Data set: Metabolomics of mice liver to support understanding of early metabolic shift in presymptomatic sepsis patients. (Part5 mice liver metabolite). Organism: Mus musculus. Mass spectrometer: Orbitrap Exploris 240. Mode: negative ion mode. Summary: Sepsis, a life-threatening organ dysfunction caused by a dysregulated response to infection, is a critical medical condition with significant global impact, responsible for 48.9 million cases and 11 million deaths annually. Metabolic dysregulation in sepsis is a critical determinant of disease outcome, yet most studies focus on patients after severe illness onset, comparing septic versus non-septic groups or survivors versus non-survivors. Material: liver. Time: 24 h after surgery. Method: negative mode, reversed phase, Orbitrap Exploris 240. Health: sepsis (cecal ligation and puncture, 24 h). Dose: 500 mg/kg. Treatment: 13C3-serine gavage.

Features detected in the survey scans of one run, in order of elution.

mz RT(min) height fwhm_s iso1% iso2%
124.891 13.29 6.3e4 34 - -
219.951 13.34 1.2e5 30 - -
582.881 13.34 3.9e4 45 - -
102.933 13.35 8.2e4 4 - -
199.887 13.36 4.4e4 66 - -
216.870 13.36 4.0e4 21 - -
508.132 13.37 5.2e4 5 - -
327.233 13.37 4.7e4 7 - -
324.846 13.37 4.7e4 17 - -
518.162 13.38 6.3e4 6 - -
504.182 13.38 3.9e4 5 - -
474.781 13.41 4.1e4 13 - -
285.853 13.42 4.3e4 60 - -
355.849 13.42 3.9e4 18 - -
394.817 13.43 3.9e4 10 - -
327.831 13.44 4.7e4 154 - -
619.767 13.44 4.4e4 115 - -
223.902 13.45 1.2e5 9 - -
219.951 13.46 1.2e5 12 - -
622.761 13.46 5.5e4 62 - -
266.896 13.46 3.9e4 20 - -
102.934 13.47 7.8e4 9 - -
489.826 13.49 4.8e4 73 - -
257.920 13.49 3.9e4 14 - -
308.864 13.55 4.2e4 24 - -
464.803 13.56 4.0e4 8 - -
278.890 13.59 4.9e4 89 - -
494.161 13.60 3.9e4 5 - -
102.933 13.61 8.0e4 7 - -
204.974 13.62 3.9e4 35 - -
517.779 13.64 4.3e4 10 - -
251.938 13.64 4.2e4 62 - -
289.895 13.64 4.2e4 74 - -
325.907 13.65 3.9e4 8 - -
187.889 13.67 5.0e4 44 - -
260.902 13.69 4.1e4 9 - -
173.876 13.69 3.9e4 16 - -
228.897 13.69 3.9e4 22 - -
191.932 13.70 4.8e4 24 - -
308.864 13.70 4.5e4 13 - -
271.874 13.70 4.2e4 41 - -
256.868 13.70 4.2e4 29 - -
507.834 13.70 4.1e4 13 - -
754.740 13.71 4.5e4 71 - -
209.919 13.71 4.3e4 12 - -
474.781 13.71 4.2e4 10 - -
304.915 13.72 4.7e4 5 - -
538.801 13.72 4.0e4 5 - -
339.807 13.73 4.6e4 87 - -
216.870 13.74 4.6e4 22 - -
342.854 13.74 4.2e4 28 - -
133.904 13.74 4.0e4 45 - -
219.951 13.76 1.2e5 9 - -
793.691 13.77 4.5e4 34 - -
598.854 13.78 3.9e4 32 - -
463.890 13.79 4.2e4 34 - -
156.895 13.80 3.9e4 61 - -
235.827 13.81 3.0e5 5 - -
130.937 13.81 2.9e5 3 - -
184.856 13.81 2.9e5 3 - -
498.786 13.81 2.4e5 3 - -
219.951 13.81 2.2e5 3 - -
202.929 13.81 2.2e5 4 - -
83.931 13.81 1.9e5 5 - -
601.765 13.81 1.9e5 3 - -
597.790 13.81 1.8e5 3 - -
241.914 13.81 1.7e5 3 - -
146.931 13.81 1.5e5 23 - -
231.870 13.81 1.4e5 5 - -
147.947 13.81 1.3e5 3 - -
127.942 13.81 1.2e5 3 - -
406.862 13.81 1.2e5 3 - -
175.962 13.81 1.1e5 3 - -
174.926 13.81 1.1e5 3 - -
390.872 13.81 7.6e4 13 - -
418.846 13.81 7.5e4 9 - -
89.941 13.81 7.0e4 3 - -
496.790 13.81 6.7e4 5 - -
482.811 13.81 6.6e4 10 - -
131.944 13.81 5.9e4 8 - -
657.718 13.81 5.9e4 3 - -
365.884 13.81 5.2e4 94 - -
309.857 13.81 5.2e4 55 - -
162.934 13.81 5.1e4 66 - -
147.935 13.81 4.9e4 39 - -
369.877 13.81 4.9e4 6 - -
222.841 13.81 4.7e4 5 - -
340.203 13.81 4.2e4 24 - -
186.934 13.81 4.1e4 64 - -
294.880 13.82 3.9e4 101 - -
480.310 13.83 5.0e4 7 - -
154.974 13.83 4.5e4 43 - -
519.778 13.83 4.2e4 46 - -
250.884 13.83 3.9e4 19 - -
149.004 13.84 4.2e4 80 - -
256.868 13.84 4.2e4 26 - -
204.018 13.88 4.4e4 102 - -
274.960 13.88 4.3e4 64 - -
251.915 13.88 3.8e4 47 - -
673.742 13.89 5.4e4 75 - -
372.900 13.89 4.4e4 6 - -
672.780 13.89 4.0e4 51 - -
227.901 13.91 4.5e4 84 - -
507.876 13.92 4.0e4 28 - -
159.887 13.94 5.0e4 15 - -
104.929 13.95 5.3e4 34 - -
176.949 13.95 4.4e4 11 - -
550.799 13.99 4.6e4 24 - -
224.909 13.99 4.2e4 44 - -
146.884 13.99 4.2e4 26 - -
102.934 14.01 8.4e4 25 - -
199.887 14.01 4.3e4 42 - -
200.859 14.02 1.0e5 4 - -
462.878 14.02 6.2e4 9 - -
142.929 14.02 5.0e4 20 - -
174.952 14.02 4.1e4 32 - -
246.908 14.03 4.2e4 19 - -
657.717 14.04 4.1e4 10 - -
384.874 14.05 4.2e4 24 - -
309.857 14.06 4.3e4 11 - -
271.874 14.06 4.0e4 29 - -
426.829 14.06 4.0e4 26 - -
451.808 14.07 5.5e4 114 - -
556.720 14.09 4.5e4 102 - -
372.901 14.09 4.1e4 8 - -
312.172 14.10 4.1e4 19 - -
290.890 14.12 4.1e4 15 - -
147.939 14.14 4.0e4 68 - -
604.792 14.15 5.3e4 108 - -
212.921 14.16 5.6e4 14 - -
157.863 14.17 4.2e4 22 - -
463.890 14.18 5.2e4 42 - -
200.859 14.19 2.1e5 3 - -
219.951 14.19 1.4e5 31 - -
241.914 14.19 1.2e5 6 - -
500.785 14.19 7.9e4 5 - -
527.808 14.19 7.3e4 7 - -
312.836 14.19 6.7e4 6 - -
235.827 14.19 6.4e4 18 - -
225.799 14.19 5.6e4 9 - -
199.851 14.19 5.3e4 9 - -
165.894 14.19 4.5e4 11 - -
304.915 14.22 5.1e4 22 - -
186.934 14.22 4.2e4 18 - -
223.902 14.23 1.5e5 62 - -
102.934 14.25 8.9e4 34 - -
544.817 14.26 4.0e4 11 - -
182.902 14.28 4.7e4 47 - -
462.878 14.32 7.5e4 22 - -
285.853 14.33 3.8e4 4 - -
171.947 14.35 4.5e4 30 - -
260.917 14.36 4.2e4 22 - -
193.839 14.36 3.9e4 22 - -
464.164 14.38 2.0e5 14 - -
518.832 14.38 4.0e4 49 - -
84.991 14.38 3.9e4 4 - -
98.907 14.39 9.1e4 15 - -
444.106 14.39 6.1e4 14 - -
470.198 14.40 7.7e4 9 - -
445.239 14.40 6.4e4 11 - -
265.148 14.40 4.7e4 36 - -
619.767 14.40 4.1e4 5 - -
454.135 14.41 1.3e5 14 - -
450.184 14.41 1.2e5 13 - -
712.459 14.41 6.4e4 8 - -
465.166 14.41 5.1e4 13 - -
507.876 14.41 4.6e4 24 - -
474.193 14.43 3.1e5 14 27 -
425.170 14.43 2.4e5 13 31 -
460.213 14.43 1.9e5 13 25 -
383.189 14.43 1.6e5 11 - -
402.164 14.43 1.5e5 13 27 39
466.161 14.43 7.7e4 11 - -
473.191 14.43 6.6e4 15 - -
410.198 14.43 5.6e4 11 - -
426.829 14.43 4.2e4 20 - -
271.874 14.43 3.9e4 3 - -
456.132 14.44 8.7e4 16 - -
487.170 14.44 6.8e4 14 - -
575.126 14.44 6.2e4 11 - -
446.103 14.44 5.9e4 15 - -
598.854 14.44 5.6e4 24 - -
503.155 14.44 5.3e4 11 - -
393.894 14.44 4.9e4 110 - -
132.868 14.45 2.9e5 10 - -
565.096 14.45 5.7e4 7 - -
754.740 14.45 4.4e4 13 - -
633.167 14.46 6.4e4 15 40 -
204.974 14.47 3.9e4 13 - -
440.156 14.48 5.1e4 14 - -
325.907 14.48 4.1e4 18 - -
116.929 14.51 3.2e5 3 - -
134.895 14.51 2.7e5 3 - -
145.924 14.51 2.0e5 3 - -
183.856 14.51 1.9e5 3 - -
515.823 14.51 1.9e5 3 - -
212.911 14.51 1.9e5 3 - -
102.932 14.51 1.7e5 3 - -
338.874 14.51 1.6e5 3 - -
132.923 14.51 1.2e5 3 - -
83.931 14.51 1.2e5 3 - -
121.905 14.51 1.1e5 3 - -
527.808 14.51 1.1e5 3 - -
259.872 14.51 8.7e4 4 - -
235.827 14.51 8.5e4 3 - -
312.837 14.51 6.3e4 4 - -
201.866 14.51 6.3e4 11 - -
561.866 14.51 6.1e4 7 - -
142.929 14.51 6.0e4 6 - -
302.874 14.51 4.3e4 41 - -
114.949 14.51 4.2e4 5 - -
385.163 14.51 4.1e4 34 - -
202.929 14.51 4.1e4 21 - -
241.914 14.52 1.4e5 3 - -
219.951 14.52 1.3e5 18 - -
175.962 14.52 7.4e4 8 - -
284.878 14.52 4.7e4 4 - -
120.908 14.52 4.5e4 5 - -
342.825 14.52 3.9e4 7 - -
619.767 14.53 4.6e4 14 - -
657.717 14.57 4.5e4 18 - -
176.949 14.57 4.0e4 23 - -
384.874 14.57 3.9e4 19 - -
624.755 14.58 4.0e4 35 - -
191.932 14.60 5.1e4 19 - -
339.807 14.60 4.8e4 11 - -
556.720 14.64 4.5e4 7 - -
178.961 14.65 4.0e4 4 - -
397.138 14.65 3.8e4 6 - -
294.880 14.67 4.5e4 14 - -
292.883 14.68 4.1e4 13 - -
738.767 14.69 4.8e4 364 - -
224.909 14.69 4.1e4 16 - -
500.785 14.70 4.5e4 12 - -
284.878 14.71 4.0e4 9 - -
257.919 14.71 3.9e4 49 - -
154.974 14.72 4.2e4 20 - -
162.934 14.72 4.0e4 22 - -
489.826 14.73 4.7e4 24 - -
274.960 14.74 4.9e4 24 - -
172.894 14.74 4.2e4 11 - -
199.851 14.76 5.0e4 5 - -
312.836 14.78 5.0e4 5 - -
235.827 14.78 4.2e4 7 - -
672.780 14.78 4.1e4 20 - -
244.884 14.78 4.0e4 13 - -
297.864 14.78 3.9e4 6 - -
358.841 14.79 4.7e4 14 - -
414.851 14.79 4.0e4 17 - -
519.778 14.80 4.7e4 28 - -
260.917 14.81 4.2e4 22 - -
304.915 14.83 4.6e4 5 - -
202.929 14.84 4.0e4 9 - -
462.878 14.90 6.6e4 3 - -
251.938 14.90 4.8e4 24 - -
102.934 14.91 8.2e4 11 - -
235.827 14.92 3.0e5 3 - -
262.858 14.92 2.3e5 3 - -
259.872 14.92 2.2e5 3 - -
561.865 14.92 2.2e5 3 - -
597.790 14.92 1.7e5 3 - -
158.939 14.92 1.6e5 5 - -
678.794 14.92 1.6e5 3 - -
184.856 14.92 1.5e5 3 - -
114.949 14.92 1.2e5 4 - -
225.799 14.92 1.0e5 4 - -
406.862 14.92 1.0e5 5 - -
336.878 14.92 9.9e4 5 - -
532.810 14.92 6.1e4 5 - -
369.877 14.92 6.0e4 4 - -
552.794 14.92 4.8e4 3 - -
525.772 14.92 4.0e4 7 - -
99.926 14.93 3.1e5 3 - -
145.924 14.93 2.3e5 3 - -
241.914 14.93 1.8e5 3 - -
498.785 14.93 1.7e5 4 - -
312.836 14.93 1.1e5 5 - -
102.932 14.93 1.1e5 3 - -
142.929 14.93 9.8e4 3 - -
197.924 14.93 6.4e4 6 - -
136.892 14.93 5.6e4 5 - -
102.942 14.93 5.5e4 6 - -
605.757 14.93 5.5e4 3 - -
418.847 14.93 5.5e4 5 - -
244.884 14.93 4.7e4 7 - -
141.936 14.93 4.3e4 7 - -
162.934 14.93 3.9e4 7 - -
210.916 14.95 3.9e4 5 - -
